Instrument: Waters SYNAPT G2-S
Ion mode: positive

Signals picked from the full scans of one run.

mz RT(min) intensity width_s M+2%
239.123 2.30 5.6e2 4 -
1192.000 2.30 5.9e2 7 -
395.017 2.30 5.6e2 5 -
660.016 2.32 8.1e2 2 -
148.002 2.32 8.6e2 3 -
238.625 2.32 6.7e2 2 -
227.122 2.33 9.5e2 14 -
709.016 2.33 6.7e2 4 -
308.684 2.33 6.9e2 3 -
365.182 2.33 7.5e2 12 -
450.013 2.34 1.1e3 27 -
1194.000 2.34 5.9e2 4 -
195.098 2.34 7.2e2 5 -
656.019 2.34 9.6e2 2 -
315.113 2.34 8.9e2 16 -
274.661 2.35 5.6e2 4 -
603.019 2.35 1.0e3 19 -
325.187 2.35 6.7e2 12 -
505.010 2.35 6.0e2 4 -
175.612 2.35 6.5e2 2 -
662.013 2.36 7.3e2 3 -
472.519 2.38 7.6e2 7 -
664.008 2.38 5.7e2 7 -
409.249 2.39 8.0e2 14 -
471.522 2.39 5.7e2 2 -
553.016 2.39 7.9e2 5 -
608.009 2.40 8.1e2 4 -
500.013 2.40 8.0e2 1 -
150.102 2.40 6.1e2 6 -
175.613 2.40 7.9e2 7 -
268.159 2.40 1.1e3 1 -
658.022 2.40 6.9e2 5 -
366.175 2.40 5.7e2 6 -
710.014 2.42 1.2e3 2 -
422.204 2.43 6.3e2 7 -
360.194 2.46 1.1e3 3 -
241.154 2.46 6.6e2 2 -
308.685 2.46 6.1e2 2 -
603.026 2.46 6.4e2 3 -
340.021 2.47 1.3e3 38 -
660.020 2.47 1.1e3 3 -
447.017 2.47 7.9e2 15 -
609.010 2.48 1.1e3 11 -
1191.988 2.49 6.0e2 1 -
268.159 2.49 8.9e2 1 -
336.028 2.49 7.3e2 6 -
1193.996 2.49 6.9e2 1 -
315.206 2.50 7.9e2 1 -
717.012 2.50 6.5e2 2 -
331.188 2.50 6.1e2 2 -
245.125 2.52 6.3e2 2 -
308.686 2.52 6.1e2 4 -
1196.002 2.52 5.9e2 4 -
662.008 2.52 1.0e3 7 -
716.006 2.52 1.1e3 1 -
315.203 2.52 7.0e2 6 -
238.623 2.53 6.4e2 2 -
471.517 2.53 6.7e2 4 -
175.612 2.54 7.2e2 6 -
130.077 2.57 6.2e2 9 -
709.020 2.57 6.6e2 4 -
714.012 2.57 1.3e3 3 -
1195.990 2.58 6.7e2 5 -
473.516 2.60 6.4e2 5 -
660.016 2.60 8.1e2 2 -
553.015 2.60 7.6e2 2 -
709.015 2.60 6.2e2 4 -
257.129 2.62 6.0e2 2 -
408.137 2.62 5.6e2 2 -
609.010 2.62 1.1e3 11 -
552.017 2.63 1.3e3 18 -
446.232 2.64 1.3e3 8 -
315.204 2.64 9.4e2 4 -
445.020 2.64 8.7e2 4 -
500.014 2.64 6.3e2 2 -
712.010 2.65 1.3e3 6 -
1193.995 2.65 7.2e2 3 -
553.016 2.65 5.7e2 7 -
606.011 2.66 8.4e2 3 -
556.010 2.66 7.9e2 4 -
239.122 2.69 6.3e2 11 -
365.182 2.69 7.4e2 5 -
331.189 2.70 9.9e2 1 -
274.660 2.70 8.9e2 5 -
377.144 2.70 6.1e2 4 -
165.010 2.71 7.7e2 3 -
471.520 2.71 6.3e2 5 -
175.613 2.72 6.9e2 3 -
395.016 2.72 6.6e2 2 -
150.101 2.72 6.3e2 4 -
447.221 2.74 1.2e3 3 -
360.194 2.74 8.9e2 9 -
662.015 2.74 6.1e2 2 -
1195.991 2.74 5.7e2 8 -
268.160 2.75 6.4e2 6 -
709.012 2.77 6.3e2 3 -
391.023 2.78 1.0e3 14 -
606.016 2.78 7.1e2 6 -
274.660 2.78 8.6e2 4 -
239.122 2.79 7.7e2 3 -
